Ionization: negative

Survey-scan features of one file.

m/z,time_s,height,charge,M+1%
117.931,603,3.7e1,-,-
199.852,604,1.3e1,-,-
134.902,604,1.3e1,-,-
172.871,604,1.8e1,-,-
249.188,605,2.5e1,-,-
118.997,605,9.6e0,-,-
125.932,606,3.7e1,-,-
114.939,606,2.0e1,-,-
649.318,606,1.4e1,-,-
774.276,606,1.4e1,-,-
175.875,606,7.1e0,-,-
145.933,607,2.4e1,-,-
815.515,607,8.1e0,-,-
721.372,607,6.4e1,-,-
676.363,608,3.6e1,-,-
199.858,608,2.0e1,-,-
178.983,608,1.1e1,-,-
198.866,609,1.0e1,-,-
352.844,609,7.1e0,-,-
117.931,610,3.5e1,-,-
649.310,610,1.2e1,-,-
134.899,610,1.6e1,-,-
118.997,610,1.3e1,-,-
206.977,611,3.2e1,-,-
162.987,612,1.8e1,-,-
486.293,612,1.5e1,-,-
200.861,612,1.1e1,-,-
101.937,613,2.0e1,-,-
722.392,613,2.0e1,-,-
485.277,614,4.2e1,-,-
485.285,614,4.4e1,-,-
531.290,614,4.0e1,-,-
112.992,615,1.3e1,-,-
262.863,615,1.2e1,-,-
190.933,615,1.1e1,-,-
173.936,615,8.1e0,-,-
137.012,616,4.2e1,-,-
218.873,616,1.6e1,-,-
144.926,616,3.5e1,-,-
649.309,617,1.2e1,-,-
